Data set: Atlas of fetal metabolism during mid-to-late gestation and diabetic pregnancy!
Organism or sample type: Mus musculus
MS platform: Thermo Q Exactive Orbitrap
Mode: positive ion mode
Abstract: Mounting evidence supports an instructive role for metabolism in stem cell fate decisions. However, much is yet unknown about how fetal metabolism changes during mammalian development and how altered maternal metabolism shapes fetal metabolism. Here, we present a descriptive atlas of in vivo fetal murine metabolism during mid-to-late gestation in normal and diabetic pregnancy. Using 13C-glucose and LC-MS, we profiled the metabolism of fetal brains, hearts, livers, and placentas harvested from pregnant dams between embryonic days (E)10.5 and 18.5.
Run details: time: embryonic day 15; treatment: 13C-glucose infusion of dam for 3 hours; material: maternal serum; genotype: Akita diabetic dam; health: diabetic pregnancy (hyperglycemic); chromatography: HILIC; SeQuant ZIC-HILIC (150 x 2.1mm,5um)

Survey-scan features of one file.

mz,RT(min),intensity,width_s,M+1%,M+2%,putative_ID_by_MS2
764.535,1.61,1.3e6,16,-,-,
668.464,1.61,1.1e6,22,42,-,
362.758,1.61,1.0e6,22,47,-,
666.447,1.61,9.7e5,19,48,-,
135.080,1.61,8.8e5,28,-,-,
281.318,1.61,8.6e5,25,-,-,
416.226,1.61,8.0e5,16,-,-,
730.418,1.61,7.2e5,11,-,-,
358.200,1.61,7.2e5,22,-,-,
280.288,1.61,6.2e5,28,-,-,
341.315,1.61,4.6e5,28,-,-,
72.044,1.61,4.3e5,36,-,-,
585.373,1.61,4.1e5,16,-,-,
430.202,1.61,4.1e5,28,-,-,
561.189,1.61,3.6e5,16,-,-,
280.262,1.65,5.2e8,25,20,-,C18H34NO+
404.205,1.65,5.1e7,22,24,4,C22H30NO6+
297.289,1.65,4.9e7,25,19,2,C18H37N2O+
296.257,1.65,4.4e7,22,20,2,
298.273,1.65,2.4e7,22,20,2,
263.236,1.65,1.6e7,25,19,2,C18H31O+
387.179,1.65,1.4e7,22,22,3,
256.263,1.65,1.3e7,28,19,-,
537.534,1.65,1.2e7,22,39,8,C34H69N2O2+
404.218,1.65,7.1e6,25,22,27,
387.192,1.65,5.8e6,25,22,8,
535.518,1.65,5.2e6,22,35,-,
295.273,1.65,3.3e6,25,20,-,
245.226,1.65,2.7e6,25,19,-,
282.403,1.65,2.2e6,28,17,-,
577.528,1.65,2.0e6,19,38,-,
557.502,1.65,1.9e6,22,42,-,
282.230,1.65,1.9e6,31,25,-,
579.544,1.65,1.8e6,22,35,-,
609.518,1.65,1.7e6,22,37,-,
357.237,1.65,1.4e6,25,-,-,
142.122,1.65,1.4e6,54,-,-,
485.357,1.65,1.1e6,19,41,-,
341.242,1.65,1.1e6,22,-,-,
267.122,1.65,1.0e6,25,-,-,
70.065,1.65,9.8e5,25,-,-,
575.512,1.65,9.5e5,17,-,-,
308.293,1.65,8.9e5,22,-,-,
278.298,1.65,7.9e5,22,-,-,
83.085,1.65,7.2e5,22,-,-,
593.523,1.65,6.6e5,19,57,-,
70.569,1.65,6.5e5,25,-,-,
607.502,1.65,6.5e5,19,-,-,
282.252,1.65,6.1e5,25,-,-,
81.069,1.65,5.7e5,22,-,-,
481.372,1.65,5.6e5,19,-,-,
622.406,1.65,5.6e5,28,-,-,
507.487,1.65,5.4e5,19,-,-,
315.299,1.65,5.3e5,25,-,-,
247.241,1.65,5.0e5,25,-,-,
332.234,1.65,4.9e5,22,-,-,
278.371,1.65,4.8e5,25,-,-,
561.888,1.65,4.7e5,22,-,-,
105.069,1.65,4.7e5,11,-,-,
304.174,1.65,4.5e5,22,-,-,
91.286,1.65,4.2e5,30,-,-,
95.085,1.65,4.2e5,33,-,-,
563.202,1.65,4.2e5,22,-,-,
432.237,1.65,4.0e5,19,-,-,
278.127,1.65,4.0e5,17,-,-,
374.264,1.65,3.9e5,19,-,-,
118.065,1.65,3.9e5,28,-,-,
149.132,1.65,3.7e5,25,-,-,
580.358,1.65,3.7e5,22,-,-,
278.247,1.70,8.0e7,25,20,4,
294.242,1.70,1.9e7,25,19,-,C18H32NO2+
243.182,1.70,6.3e6,25,28,-,
310.236,1.70,5.5e6,25,21,-,
314.268,1.70,5.3e6,22,24,-,
280.212,1.70,4.5e6,25,18,28,
420.200,1.70,4.3e6,22,28,-,
403.174,1.70,3.5e6,22,31,-,
292.226,1.70,2.9e6,22,21,-,
282.227,1.70,2.7e6,25,17,-,
316.211,1.70,2.2e6,17,-,-,
270.242,1.70,2.1e6,19,15,-,
228.231,1.70,2.0e6,22,-,-,
280.308,1.70,2.0e6,14,-,-,
395.299,1.70,1.9e6,17,-,-,
308.221,1.70,1.7e6,22,-,-,
595.539,1.70,1.7e6,19,41,-,
261.220,1.70,1.6e6,25,23,-,
280.134,1.70,1.5e6,25,23,-,
509.502,1.70,1.3e6,25,42,-,
326.231,1.70,1.2e6,22,-,-,
282.324,1.70,1.1e6,25,-,-,
198.185,1.70,1.1e6,28,-,-,
272.185,1.70,1.0e6,19,-,-,
334.249,1.70,9.6e5,28,-,-,
184.169,1.70,8.8e5,28,-,-,
300.289,1.70,8.5e5,22,-,-,
329.279,1.70,6.8e5,19,-,-,
125.096,1.70,6.7e5,28,-,-,
196.169,1.70,6.7e5,28,-,-,
279.231,1.70,6.7e5,25,-,-,
563.406,1.70,6.6e5,25,71,-,
291.242,1.70,6.4e5,14,-,-,
479.455,1.70,6.3e5,19,-,-,
561.395,1.70,5.3e5,22,-,-,
418.184,1.70,5.0e5,19,-,-,
128.107,1.70,5.0e5,30,-,-,
608.390,1.70,4.8e5,17,-,-,
279.158,1.70,4.7e5,33,-,-,
297.234,1.70,4.7e5,25,-,-,
594.374,1.70,4.7e5,28,-,-,
324.216,1.70,4.6e5,17,-,-,
121.101,1.70,4.4e5,33,-,-,
224.200,1.70,4.4e5,33,-,-,
121.064,1.70,4.4e5,25,-,-,
135.116,1.70,4.3e5,28,-,-,
296.204,1.70,4.0e5,14,-,-,
682.429,1.70,4.0e5,11,-,-,
404.120,1.70,3.8e5,17,-,-,
268.226,1.70,3.8e5,11,-,-,
327.263,1.70,3.6e5,14,-,-,
123.117,1.70,3.6e5,19,-,-,
524.369,1.74,1.9e7,22,30,5,LPC 18:0; C26H54NO7P [M+H]+
520.338,1.74,1.1e7,22,28,-,LPC 18:2; C26H50NO7P [M+H]+
316.283,1.74,8.3e6,22,20,-,C18H38NO3+
419.168,1.74,7.9e6,19,27,-,C22H27O8+
312.252,1.74,6.8e6,22,18,-,C18H34NO3+
436.195,1.74,5.1e6,19,23,-,C22H30NO8+
283.116,1.74,4.7e6,19,16,-,
544.338,1.74,3.9e6,22,34,-,
228.195,1.74,3.3e6,22,14,-,
401.158,1.74,3.1e6,17,25,-,
522.355,1.74,2.9e6,25,32,-,
200.200,1.74,2.6e6,19,-,-,
276.231,1.74,2.5e6,25,26,-,
328.247,1.74,2.5e6,19,19,-,
568.338,1.74,2.4e6,22,39,-,
325.247,1.74,1.6e6,19,21,-,
481.471,1.74,1.6e6,22,37,-,
242.174,1.74,1.5e6,25,-,-,
214.179,1.74,8.7e5,19,-,-,
171.101,1.74,7.7e5,33,-,-,
359.252,1.74,7.1e5,19,-,-,
119.048,1.74,7.1e5,17,-,-,
482.323,1.74,6.9e5,17,-,-,
307.237,1.74,6.7e5,14,-,-,
454.291,1.74,6.5e5,19,-,-,
434.179,1.74,5.9e5,25,-,-,
255.158,1.74,5.8e5,14,-,-,
274.083,1.74,5.8e5,11,-,-,
375.247,1.74,5.4e5,22,-,-,
290.210,1.74,5.4e5,17,-,-,
381.283,1.74,4.9e5,17,-,-,
344.242,1.74,4.2e5,17,-,-,
277.216,1.74,4.0e5,22,-,-,
325.320,1.74,3.8e5,59,-,-,
107.086,1.74,3.8e5,28,-,-,
305.257,1.74,3.7e5,17,-,-,
496.338,1.79,3.2e7,22,26,5,LPC 16:0; C24H50NO7P [M+H]+
163.132,1.79,8.0e6,14,8,3,
258.278,1.79,5.0e6,19,16,-,
212.164,1.79,4.4e6,19,14,-,
280.316,1.79,2.9e6,28,-,-,
202.143,1.79,2.9e6,28,14,-,
180.159,1.79,2.4e6,14,-,-,
330.263,1.79,2.0e6,25,22,-,
200.164,1.79,1.4e6,22,-,-,
203.138,1.79,1.3e6,17,-,-,
198.148,1.79,1.3e6,20,-,-,
282.148,1.79,8.3e5,33,-,-,
365.300,1.79,7.2e5,17,-,-,
469.174,1.79,7.0e5,11,-,-,
494.322,1.79,6.3e5,19,-,-,
510.354,1.79,5.4e5,22,-,-,
181.122,1.79,4.7e5,17,-,-,
262.164,1.79,4.7e5,34,-,-,
246.169,1.79,4.6e5,20,-,-,
195.137,1.79,4.5e5,25,-,-,
123.080,1.79,4.2e5,22,-,-,
332.278,1.79,4.0e5,19,-,-,
111.080,1.79,3.9e5,25,-,-,
426.356,1.79,3.7e5,22,-,-,
127.111,1.79,3.7e5,25,-,-,
318.239,1.79,3.6e5,31,-,-,
546.353,1.79,3.6e5,28,-,-,
278.159,1.79,3.6e5,11,-,-,
230.247,1.84,1.2e7,14,14,-,
186.148,1.84,2.6e6,14,-,-,
182.153,1.84,2.0e6,28,-,-,
309.226,1.84,1.7e6,17,-,-,
210.148,1.84,1.1e6,33,-,-,
257.221,1.84,1.0e6,11,-,-,
244.190,1.84,9.4e5,14,-,-,
360.200,1.84,7.9e5,14,-,-,
172.157,1.84,6.4e5,23,-,-,
295.210,1.84,6.4e5,14,-,-,
216.195,1.84,6.2e5,14,-,-,
226.179,1.84,5.7e5,28,-,-,
115.075,1.84,5.3e5,25,-,-,
258.169,1.84,4.6e5,25,-,-,
215.127,1.84,4.2e5,17,-,-,
511.518,1.84,4.0e5,25,-,-,
346.258,1.84,3.7e5,11,-,-,
172.133,1.89,6.5e7,22,10,-,C9H18NO2+
241.190,1.89,1.0e7,11,13,-,
229.190,1.89,4.8e6,14,13,-,
155.106,1.89,4.4e6,14,10,-,
109.101,1.89,3.1e6,20,9,-,
221.169,1.89,1.9e6,29,25,-,
171.149,1.89,1.7e6,22,-,-,
453.403,1.89,1.2e6,11,25,-,
170.153,1.89,1.0e6,33,-,-,
141.091,1.89,9.7e5,23,-,-,
221.164,1.89,9.5e5,11,-,-,
292.211,1.89,9.4e5,14,-,-,
451.388,1.89,7.3e5,17,46,-,
188.164,1.89,6.6e5,11,-,-,
173.117,1.89,5.5e5,36,-,-,
224.164,1.89,5.3e5,17,-,-,
199.144,1.89,4.7e5,17,-,-,
230.174,1.89,4.7e5,22,-,-,
137.096,1.89,4.6e5,22,-,-,
223.153,1.89,3.6e5,47,-,-,
450.174,1.89,3.6e5,14,-,-,
158.117,1.93,9.4e6,32,9,-,C8H16NO2+
135.101,1.93,7.3e6,11,-,-,
190.143,1.93,5.0e6,11,-,-,
215.175,1.93,1.9e6,11,-,-,
152.128,1.93,1.6e6,17,-,-,
290.195,1.93,1.5e6,11,-,-,
228.159,1.93,8.7e5,28,-,-,
354.166,1.93,5.8e5,11,-,-,
226.143,1.93,4.8e5,17,-,-,
186.112,1.93,4.8e5,28,-,-,
283.237,1.93,3.8e5,11,-,-,
192.159,1.98,1.1e9,11,10,-,Triisopropanolamine; C9H21NO3 [M+H]+
201.159,1.98,2.0e8,11,10,-,
184.133,1.98,1.5e7,11,-,-,C10H18NO2+
275.141,1.98,1.2e7,8,-,-,C12H23N2O3S+
174.148,1.98,1.0e7,17,9,-,
256.130,1.98,8.0e6,11,7,-,
302.195,1.98,5.4e6,11,-,-,
88.075,1.98,4.1e6,8,-,-,
156.138,1.98,3.2e6,17,-,-,
256.174,1.98,2.2e6,8,-,-,
239.148,1.98,1.4e6,8,-,-,
244.153,1.98,8.0e5,23,-,-,
276.180,1.98,7.8e5,14,-,-,
250.164,1.98,7.4e5,11,-,-,
216.159,1.98,7.1e5,25,-,-,
139.111,1.98,6.5e5,17,-,-,
185.128,1.98,6.4e5,23,-,-,
232.153,1.98,5.7e5,23,-,-,
285.132,1.98,4.4e5,26,-,-,
167.106,1.98,3.7e5,29,-,-,
192.150,2.02,3.6e6,23,-,-,
155.106,2.02,2.4e6,23,-,-,
192.147,2.02,1.1e6,23,-,-,
481.415,2.02,8.4e5,14,24,-,
247.166,2.02,7.5e5,14,-,-,
192.179,2.02,6.7e5,26,-,-,
143.106,2.02,4.9e5,31,-,-,
479.399,2.02,4.7e5,14,-,-,
200.145,2.07,1.9e7,29,10,-,
199.148,2.07,4.4e6,26,8,45,
187.144,2.07,2.7e6,26,-,-,
217.171,2.07,1.3e6,29,-,-,
206.138,2.07,1.1e6,29,10,-,
320.255,2.07,6.5e5,42,-,-,
218.138,2.07,4.6e5,61,-,-,
192.231,2.12,1.9e6,11,-,-,
114.091,2.12,1.7e6,26,5,-,
137.080,2.17,1.0e6,35,-,-,
146.060,2.17,4.6e5,18,-,-,
460.280,2.17,3.8e5,23,-,-,
198.052,2.21,1.6e7,26,5,1,C5H13NO5P+
151.096,2.21,2.4e6,30,7,-,
168.123,2.21,1.4e6,30,9,-,
156.101,2.21,8.3e5,57,-,-,
462.296,2.21,5.9e5,26,28,-,
173.128,2.21,5.2e5,39,-,-,
146.117,2.21,5.1e5,29,-,-,
189.131,2.21,4.8e5,60,-,-,
197.093,2.21,4.0e5,30,-,-,
181.026,2.27,9.5e6,23,6,-,
222.052,2.27,6.3e5,33,-,-,
162.112,2.27,5.5e5,36,-,-,
214.154,2.31,6.6e5,48,14,-,
590.358,2.31,5.6e5,65,37,-,
208.154,2.36,3.4e6,45,9,-,C9H22NO4+
118.086,2.36,7.4e5,135,-,-,C5H12NO2+
332.330,2.36,6.1e5,42,22,-,
130.086,2.56,4.2e5,36,-,-,C6H12NO2+
202.179,2.61,3.1e6,39,12,-,
123.055,2.66,7.9e6,30,6,-,C6H6N2O [M+H]+
304.299,2.71,1.8e6,42,22,-,C21H38N+
148.042,2.71,4.0e5,48,-,-,C5H10NO2S+
176.128,2.71,3.9e5,43,-,-,
153.065,2.76,4.5e6,33,8,-,C7H8N2O2 [M+H]+
309.325,2.76,5.6e5,46,23,-,
232.154,2.96,4.4e5,59,-,-,
144.065,2.96,3.7e5,59,-,-,
148.133,3.01,6.0e5,40,8,-,
281.294,3.06,5.7e5,43,-,-,
174.112,3.17,5.3e5,68,9,-,
150.112,3.33,3.6e5,44,-,-,
206.081,3.38,1.4e6,41,12,-,Indolelactic acid; C11H11NO3 [M+H]+
134.060,3.49,8.4e5,25,9,-,
220.117,3.59,2.9e6,54,10,1,pantothenic acid; C9H17NO5 [M+H]+
239.138,3.59,4.1e5,124,15,-,C12H19N2O3+
173.092,3.70,8.3e5,50,7,-,
166.086,3.75,7.0e6,13,-,-,
250.128,3.80,8.2e5,41,19,9,C10H20NO6+
132.065,3.86,7.0e5,31,7,-,C5H10NO3+
218.138,3.86,4.8e5,48,14,-,
258.169,3.86,4.6e5,25,13,-,
114.066,4.01,7.7e6,38,4,-,C4H8N3O+
158.117,4.01,2.8e6,41,9,-,C8H16NO2+
166.086,4.07,2.3e7,28,10,-,C9H12NO2+
120.081,4.07,2.7e6,28,8,2,C8H10N+
294.153,4.07,4.9e5,35,22,9,
141.065,4.07,3.8e5,38,7,-,
88.076,4.12,1.1e6,10,-,-,
104.071,4.12,9.5e5,151,-,-,
154.107,4.17,1.7e6,26,5,-,
112.051,4.23,7.3e5,13,6,-,
137.080,4.28,4.8e6,26,5,1,C5H13O4+
118.086,4.28,6.6e5,13,-,-,
86.097,4.28,5.0e5,9,-,-,
119.070,4.28,3.8e5,26,6,-,
88.076,4.33,7.8e6,19,5,-,
112.051,4.39,8.8e5,19,5,-,
228.097,4.39,8.0e5,35,11,-,
234.076,4.39,6.5e5,150,-,-,
144.101,4.49,6.9e6,38,0,-,C7H14NO2+
145.105,4.49,5.3e5,38,3,-,
86.097,4.60,1.3e6,22,6,-,
209.091,4.60,4.2e5,35,11,-,
132.102,4.65,3.6e7,47,0,-,
133.105,4.65,2.6e6,31,2,-,
221.091,4.65,3.6e5,35,-,-,
204.122,4.70,4.8e7,38,10,1,C9H18NO4+
198.087,4.70,7.3e5,38,10,-,
112.051,4.70,6.1e5,25,-,-,
104.071,4.70,5.1e5,16,-,-,
132.118,4.70,3.7e5,16,8,-,
121.072,4.76,1.2e7,38,7,-,
86.097,4.76,1.2e6,28,6,-,
204.155,4.76,4.0e5,28,10,-,
747.268,4.86,4.6e5,37,48,16,
188.070,4.91,2.0e6,9,-,-,
118.072,4.91,4.0e5,34,5,9,
118.090,4.91,3.7e5,31,12,44,
118.086,4.96,4.3e7,34,6,-,
248.148,4.96,1.3e6,37,12,-,CAR 4:0;O; C11H21NO5 [M+H]+
227.078,5.01,1.1e6,15,12,-,
150.058,5.07,1.4e7,34,5,5,Methionine; C5H11NO2S [M+H]+
409.185,5.07,1.1e6,19,23,3,C22H25N4O4+
133.031,5.07,1.0e6,34,5,5,
118.052,5.07,4.1e5,22,-,-,
189.086,5.12,8.6e5,34,11,7,Aceglutamide; C7H12N2O4 [M+H]+
146.060,5.12,3.8e5,34,10,29,
188.070,5.17,5.0e6,27,12,1,
676.206,5.17,8.5e5,46,45,13,
416.183,5.17,5.5e5,31,22,-,
147.076,5.17,4.8e5,15,-,-,
134.117,5.22,1.7e7,31,0,-,Diisopropanolamine; C6H15NO2 [M+H]+
205.096,5.22,1.3e7,31,12,1,C11H13N2O2+
135.120,5.22,1.1e6,31,3,-,
405.140,5.27,4.3e6,21,17,2,
332.145,5.27,1.9e6,18,11,2,
350.102,5.27,1.6e6,18,12,4,
138.054,5.27,1.4e6,30,8,2,
401.096,5.32,1.3e6,24,11,3,C10H27O12P2+
218.078,5.32,7.3e5,27,6,-,
139.050,5.32,5.7e5,30,6,-,
201.052,5.37,1.3e7,27,5,1,
223.033,5.37,1.3e6,40,6,-,
304.114,5.37,8.8e5,27,11,-,
244.092,5.37,6.8e5,34,11,-,
147.112,5.37,4.1e5,37,-,-,
423.077,5.42,1.8e6,31,11,3,
434.120,5.42,4.3e5,40,16,-,
318.130,5.47,8.0e6,19,11,2,
816.218,5.47,9.1e5,31,50,12,
72.081,5.47,9.0e5,12,5,-,
330.130,5.52,1.6e6,19,11,2,
148.096,5.52,1.1e6,31,8,-,
118.052,5.52,3.6e5,28,-,-,
329.172,5.57,4.5e5,25,11,5,
130.159,5.57,4.0e5,34,11,-,
130.086,5.62,4.6e6,28,8,1,C6H12NO2+
119.089,5.62,1.5e6,31,-,-,
616.174,5.62,1.5e6,97,39,9,
72.081,5.62,9.7e5,19,5,-,
170.092,5.68,4.4e6,40,8,-,3-methylhistidine; C7H11N3O2 [M+H]+
733.252,5.73,9.0e5,28,46,12,
316.114,5.73,6.1e5,16,11,-,
116.037,5.83,5.9e5,35,6,-,
116.085,5.83,5.1e5,29,-,-,
327.157,5.88,8.9e5,35,14,4,
